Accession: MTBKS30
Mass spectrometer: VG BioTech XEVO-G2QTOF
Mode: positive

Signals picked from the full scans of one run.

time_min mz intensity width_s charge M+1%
0.65 143.958 2.6e2 8 - -
0.65 153.130 1.8e2 4 - -
0.65 89.939 1.2e2 3 - -
0.66 184.986 2.0e2 7 - -
0.67 145.927 1.8e2 8 - -
0.67 149.930 1.2e2 2 - -
0.68 107.951 1.8e2 5 - -
0.68 113.966 1.4e2 2 - -
0.68 143.953 1.3e2 4 - -
0.69 97.970 1.3e2 2 - -
0.69 96.960 1.2e2 2 - -
0.69 297.079 1.1e2 2 - -
0.74 107.001 4.2e2 3 - -
0.74 74.531 2.6e2 3 - -
0.74 414.920 2.0e2 3 - -
0.74 242.948 1.3e2 5 - -
0.87 176.091 4.1e2 8 - -
0.87 116.034 3.9e2 5 - -
0.87 258.145 3.4e2 6 - -
0.90 190.106 2.6e2 7 - -
0.93 117.053 4.7e2 5 - -
0.93 135.064 4.4e2 5 - -
0.93 70.066 3.7e2 6 - -
0.93 166.086 3.5e2 4 - -
0.93 133.050 2.3e2 7 - -
0.95 285.115 4.5e2 4 - -
0.95 168.064 4.1e2 6 - -
0.95 414.047 4.1e2 7 - -
0.95 576.099 4.0e2 4 - -
0.95 150.078 3.6e2 5 - -
0.95 137.082 2.8e2 3 - -
0.95 350.144 2.6e2 7 - -
0.95 83.049 2.4e2 6 - -
0.95 652.239 2.3e2 8 - -
0.95 146.090 2.2e2 7 - -
0.95 222.099 2.2e2 9 - -
0.95 173.022 2.2e2 11 - -
0.95 101.023 2.1e2 9 - -
0.95 456.058 2.0e2 5 - -
0.95 571.238 2.0e2 3 - -
0.95 944.298 1.9e2 7 - -
0.95 259.085 1.9e2 7 - -
0.95 163.040 1.7e2 7 - -
0.95 423.091 1.3e2 5 - -
0.97 354.108 5.6e2 7 - -
0.97 241.072 4.0e2 7 - -
0.97 261.029 3.6e2 10 - -
0.97 98.984 3.3e2 15 - -
0.97 157.046 3.3e2 10 - -
0.97 705.177 3.1e2 6 - -
0.97 251.142 3.0e2 9 - -
0.97 172.095 2.8e2 8 - -
0.97 146.117 2.8e2 6 - -
0.97 194.136 2.6e2 4 - -
0.97 687.262 2.6e2 5 - -
0.97 152.070 2.3e2 7 - -
0.97 545.148 2.1e2 10 - -
0.97 273.080 2.0e2 7 - -
0.97 161.043 1.4e2 9 - -
0.97 806.186 1.2e2 7 - -
0.98 275.992 5.4e2 11 - -
0.98 200.162 4.9e2 5 - -
0.98 154.086 4.8e2 6 - -
0.98 188.127 3.8e2 7 - -
0.98 72.080 3.4e2 5 - -
0.98 294.007 3.1e2 3 - -
0.98 837.117 2.5e2 10 - -
0.98 197.010 2.5e2 5 - -
0.98 388.182 1.8e2 7 - -
0.98 220.119 1.6e2 10 - -
1.00 202.144 3.8e2 6 - -
1.00 233.058 3.2e2 4 - -
1.00 365.101 3.0e2 8 - -
1.00 178.085 2.6e2 6 - -
1.00 836.118 1.5e2 5 - -
1.00 353.083 1.1e2 5 - -
1.02 405.006 4.0e2 6 - -
1.02 837.139 2.1e2 6 - -
1.02 463.068 1.6e2 5 - -
1.02 494.996 1.5e2 7 - -
1.05 463.059 4.5e2 9 - -
1.05 495.010 3.5e2 4 - -
1.06 172.058 4.9e2 6 - -
1.06 175.025 2.5e2 2 - -
1.06 216.965 2.1e2 5 - -
1.07 236.150 4.4e2 3 - -
1.07 261.042 2.8e2 2 - -
1.07 130.962 1.3e2 2 - -
1.07 138.056 4.3e2 5 - -
1.07 277.936 4.2e2 6 - -
1.07 277.030 3.2e2 6 - -
1.07 543.120 2.7e2 3 - -
1.07 233.987 1.8e2 3 - -
1.07 183.050 1.8e2 3 - -
1.07 142.051 1.7e2 7 - -
1.07 144.983 1.6e2 8 - -
1.07 361.051 1.5e2 8 - -
1.07 230.987 1.2e2 2 - -
1.08 236.142 2.2e2 3 - -
1.08 171.030 2.2e2 4 - -
1.08 285.910 2.1e2 4 - -
1.08 104.107 1.4e2 6 - -
1.08 305.995 1.1e2 5 - -
1.09 89.022 2.1e2 4 - -
1.09 324.012 1.3e2 9 - -
1.09 168.050 1.2e2 3 - -
1.09 126.972 1.2e2 2 - -
1.10 277.036 2.9e2 9 - -
1.10 256.084 2.6e2 3 - -
1.10 186.076 1.7e2 3 - -
1.10 231.964 1.6e2 2 - -
1.11 254.959 1.7e2 3 - -
1.11 405.016 1.6e2 3 - -
1.11 128.036 1.5e2 7 - -
1.11 157.049 1.4e2 3 - -
1.11 177.955 1.2e2 5 - -
1.11 229.157 1.1e2 3 - -
1.12 202.949 2.6e2 3 - -
1.12 286.915 2.4e2 3 - -
1.12 322.969 1.9e2 5 - -
1.12 114.054 1.2e2 2 - -
1.12 171.027 1.5e2 3 - -
1.13 160.095 2.7e2 2 - -
1.13 175.021 1.9e2 3 - -
1.13 146.045 1.8e2 3 - -
1.13 192.046 1.4e2 3 - -
1.13 259.957 1.3e2 3 - -
1.13 181.050 1.3e2 4 - -
1.13 169.038 1.3e2 4 - -
1.13 159.948 1.1e2 5 - -
1.14 344.094 4.8e2 6 - -
1.14 309.088 2.6e2 6 - -
1.14 138.056 1.8e2 7 - -
1.14 202.952 4.5e2 2 - -
1.14 220.115 2.2e2 1 - -
1.14 130.970 2.1e2 6 - -
1.14 307.095 2.0e2 2 - -
1.15 130.966 2.5e2 4 - -
1.15 138.052 1.6e2 4 - -
1.15 188.058 1.3e2 4 - -
1.15 111.044 1.2e2 4 - -
1.15 162.021 1.1e2 5 - -
1.15 174.111 1.1e2 3 - -
1.15 143.036 2.7e2 3 - -
1.15 310.085 2.2e2 3 - -
1.15 210.922 1.8e2 8 - -
1.15 98.987 1.7e2 1 - -
1.15 131.034 1.2e2 5 - -
1.16 223.060 1.2e2 2 - -
1.16 168.054 1.2e2 4 - -
1.16 241.153 1.2e2 4 - -
1.16 113.964 2.2e2 7 - -
1.16 405.019 1.7e2 4 - -
1.16 186.040 1.4e2 4 - -
1.16 162.071 1.1e2 4 - -
1.17 189.038 5.1e2 6 - -
1.17 309.093 2.8e2 4 1 33
1.17 199.152 2.5e2 4 - -
1.17 275.997 2.3e2 5 - -
1.17 162.076 1.9e2 7 - -
1.17 349.951 1.4e2 4 - -
1.17 210.927 1.4e2 5 - -
1.20 158.961 4.4e2 8 - -
1.20 128.950 3.6e2 13 - -
1.20 128.070 2.5e2 6 - -
1.20 127.040 2.5e2 6 - -
1.20 72.081 1.8e2 4 - -
1.21 148.063 2.4e2 2 - -
1.21 143.956 1.3e2 7 - -
1.22 352.142 2.1e2 3 - -
1.22 275.986 1.8e2 3 - -
1.22 277.034 1.7e2 4 - -
1.22 128.018 1.5e2 5 - -
1.22 156.962 1.4e2 4 - -
1.22 202.953 4.9e2 7 - -
1.22 146.118 3.6e2 3 - -
1.22 251.139 1.2e2 2 - -
1.22 97.029 1.2e2 5 - -
1.23 130.965 5.0e2 4 - -
1.23 344.088 2.9e2 2 - -
1.23 115.037 2.5e2 5 - -
1.23 152.056 2.4e2 2 - -
1.23 310.093 1.7e2 2 - -
1.23 188.129 1.6e2 4 - -
1.24 146.091 4.1e2 3 - -
1.24 157.018 4.0e2 2 - -
1.24 142.087 2.5e2 3 - -
1.24 110.007 1.6e2 3 - -
1.24 343.911 1.2e2 2 - -
1.25 96.960 1.4e2 3 - -
1.25 391.978 1.1e2 4 - -
1.25 131.124 2.4e2 3 - -
1.25 219.097 1.5e2 2 - -
1.25 335.952 1.3e2 2 - -
1.26 242.982 1.1e2 2 - -
1.26 202.949 3.5e2 8 - -
1.26 335.944 3.1e2 8 - -
1.26 241.155 2.1e2 2 - -
1.26 396.037 1.5e2 2 - -
1.26 223.062 1.5e2 3 - -
1.27 175.024 3.6e2 16 - -
1.27 263.957 3.5e2 16 - -
1.27 204.084 2.1e2 4 - -
1.27 229.152 1.6e2 4 - -
1.27 171.033 1.6e2 2 - -
1.27 147.074 1.5e2 2 - -
1.27 168.063 1.4e2 2 - -
1.27 333.058 1.2e2 3 - -
1.27 148.060 4.0e2 7 - -
1.27 251.143 1.1e2 3 - -
1.28 291.947 2.3e2 3 - -
1.28 152.068 1.6e2 5 - -
1.28 110.011 1.2e2 2 - -
1.29 337.082 3.9e2 3 - -
1.29 352.046 3.2e2 5 - -
1.29 101.059 2.5e2 4 - -
1.29 204.124 2.0e2 3 - -
1.29 172.094 1.3e2 8 - -
1.29 223.066 1.2e2 7 - -
1.29 350.030 2.0e2 5 - -
1.29 240.108 1.7e2 5 - -
1.29 99.045 1.2e2 6 - -
1.30 111.005 4.0e2 1 - -
1.30 544.074 3.5e2 4 - -
1.30 500.083 2.8e2 4 - -
1.30 166.086 1.2e2 11 - -
1.30 158.120 1.1e2 5 - -
1.31 335.937 4.0e2 5 - -
1.31 542.064 1.8e2 3 - -
1.31 141.019 1.5e2 6 - -
1.31 130.055 1.3e2 6 - -
1.31 140.008 1.2e2 8 - -
1.32 230.989 3.3e2 8 - -
1.32 310.093 2.3e2 5 - -
1.32 377.051 1.9e2 6 - -
1.32 146.082 1.6e2 5 - -
1.32 335.978 1.5e2 6 - -
1.32 188.058 1.4e2 4 - -
1.32 151.037 1.1e2 4 - -
1.35 150.056 3.2e2 6 - -
1.35 344.086 2.4e2 4 - -
1.35 230.994 2.3e2 5 - -
1.35 342.174 1.8e2 9 - -
1.35 110.008 1.6e2 3 - -
1.36 277.037 2.3e2 5 - -
1.36 172.976 1.3e2 4 - -
1.36 284.132 1.1e2 5 - -
1.36 381.064 1.1e2 2 - -
1.36 201.957 2.8e2 6 - -
1.36 220.120 2.6e2 3 - -
1.36 145.049 2.4e2 8 - -
1.36 279.107 2.3e2 6 - -
1.36 117.055 1.7e2 9 - -
1.36 142.125 1.5e2 6 - -
1.36 277.077 1.3e2 2 - -
1.36 97.027 1.1e2 5 - -
1.37 188.128 4.3e2 5 - -
1.37 303.154 4.0e2 7 - -
1.37 130.021 2.3e2 9 - -
1.37 245.056 1.4e2 2 - -
1.37 261.094 1.2e2 6 - -
1.37 133.048 1.1e2 7 - -
1.37 450.202 1.1e2 4 - -
1.38 344.092 2.8e2 4 - -
1.38 183.067 1.8e2 3 - -
1.38 165.055 1.2e2 2 - -
1.38 263.022 1.1e2 5 - -
1.38 307.078 3.4e2 3 - -
1.38 220.115 2.5e2 5 - -
1.38 144.103 2.4e2 3 - -
1.38 215.140 2.2e2 3 - -
1.38 144.137 1.2e2 4 - -
1.38 440.022 1.1e2 7 - -
1.39 295.094 1.8e2 6 - -
1.39 231.099 1.7e2 6 - -
1.39 142.121 1.4e2 8 - -
1.39 158.012 1.1e2 7 - -
1.40 162.077 2.1e2 6 - -
1.40 186.111 1.3e2 3 - -
1.40 118.086 1.2e2 7 - -
1.40 251.072 3.2e2 3 - -
1.40 162.024 3.0e2 5 - -
1.40 116.069 2.3e2 7 - -
1.40 174.111 2.2e2 3 - -
1.40 466.215 1.5e2 3 - -
1.40 182.983 1.1e2 9 - -
1.41 162.021 2.9e2 7 - -
1.41 233.059 2.7e2 7 - -
1.41 277.029 1.9e2 7 - -
1.42 163.124 1.5e2 7 - -
1.42 182.065 1.2e2 5 - -
1.43 188.124 3.4e2 2 - -
1.43 337.080 2.1e2 3 - -
1.43 190.106 1.3e2 2 - -
1.44 181.054 4.1e2 7 - -
1.44 242.133 3.0e2 5 - -
1.44 544.061 2.1e2 7 - -
1.44 440.059 1.9e2 8 - -
1.44 140.004 1.6e2 5 - -
1.45 163.044 1.2e2 6 - -
1.45 269.151 2.7e2 1 - -
1.45 199.154 2.4e2 8 - -
1.45 500.090 2.3e2 5 - -
1.45 352.043 1.7e2 5 - -
1.45 287.978 1.6e2 4 - -
1.45 452.218 1.2e2 5 - -
1.45 142.087 1.2e2 7 - -
1.46 172.094 2.9e2 8 - -
1.46 144.104 2.5e2 5 - -
1.46 188.132 2.4e2 6 - -
1.46 138.058 1.9e2 3 - -
1.46 68.996 1.5e2 7 - -
1.46 111.043 1.2e2 5 - -
1.46 352.055 1.1e2 4 - -
1.46 187.940 1.1e2 9 - -
1.49 160.107 2.4e2 4 - -
1.49 215.140 1.2e2 5 - -
1.49 245.947 1.0e2 6 - -
1.50 337.091 5.2e2 5 - -
1.50 241.157 3.0e2 5 - -
1.50 175.027 2.4e2 5 - -
1.50 544.078 2.3e2 9 - -
1.50 204.033 2.1e2 5 - -
1.50 85.028 1.5e2 13 - -
1.50 178.087 1.5e2 8 - -
1.50 120.064 1.5e2 11 - -
1.50 500.078 1.1e2 9 - -
1.51 335.941 5.2e2 9 - -
1.51 291.952 5.1e2 13 - -
1.51 242.983 2.0e2 3 - -
1.51 172.008 1.5e2 2 - -
1.51 394.980 1.4e2 2 - -
1.51 158.152 1.4e2 4 - -
1.51 145.045 1.3e2 5 - -
1.52 200.168 4.0e2 4 - -
1.52 153.040 2.0e2 4 - -
1.52 175.022 5.6e2 6 - -
1.52 166.084 1.8e2 1 - -
1.52 158.115 1.2e2 5 - -
1.52 325.110 1.1e2 11 - -
1.53 230.991 3.8e2 8 - -
1.53 164.073 3.3e2 5 - -
1.53 277.069 3.2e2 7 - -
1.53 155.034 1.6e2 2 - -
1.54 206.013 2.9e2 3 - -
1.54 114.052 1.4e2 3 - -
1.54 113.964 1.3e2 4 - -
1.54 143.958 1.1e2 3 - -
1.54 199.150 2.3e2 3 - -
1.54 202.145 1.5e2 2 - -
1.54 158.015 1.4e2 4 - -
1.55 200.164 5.0e2 3 - -
1.55 381.085 2.2e2 2 - -
1.55 287.981 2.0e2 4 - -
1.55 524.057 1.2e2 6 - -
1.55 263.955 4.2e2 3 - -
1.55 251.139 1.6e2 2 - -
1.55 352.128 1.1e2 2 - -
1.56 308.092 5.3e2 4 - -
1.56 241.154 5.0e2 9 - -
1.56 189.093 1.6e2 8 - -
1.56 114.056 1.5e2 2 - -
1.56 664.116 1.1e2 4 - -
1.56 256.123 1.1e2 3 - -
1.56 277.065 2.3e2 3 - -
1.57 130.966 3.6e2 9 - -
1.57 145.049 1.6e2 3 - -
1.57 114.972 1.2e2 4 - -
1.57 186.958 1.2e2 9 - -
1.57 202.953 5.0e2 3 - -
1.57 332.561 2.4e2 5 - -
1.57 199.156 1.3e2 5 - -
1.57 121.037 1.2e2 4 - -
1.58 190.070 2.1e2 4 - -
1.58 123.054 2.1e2 3 - -
1.58 146.079 1.5e2 6 - -
1.58 164.067 1.1e2 3 - -
1.58 393.991 2.4e2 2 - -
1.58 263.961 2.0e2 5 - -
1.58 242.139 1.4e2 3 - -
1.59 332.142 2.5e2 2 - -
1.59 153.044 2.3e2 3 - -
1.59 202.179 1.3e2 7 - -
1.59 155.032 1.1e2 2 - -
1.60 142.086 2.0e2 3 - -
1.60 230.994 1.9e2 2 - -
1.60 263.952 1.9e2 2 - -
1.60 295.097 1.5e2 5 - -
1.60 159.969 1.2e2 4 - -
1.60 113.963 1.2e2 1 - -
1.60 664.101 1.1e2 2 - -
1.60 110.008 2.1e2 1 - -
1.60 227.142 1.1e2 4 - -
1.61 147.031 2.7e2 3 - -
1.61 242.063 2.3e2 6 - -
1.61 139.050 1.6e2 2 - -
1.61 206.011 1.2e2 5 - -
1.62 308.089 3.3e2 5 - -
1.62 182.984 1.4e2 4 - -
1.62 345.088 1.2e2 4 - -
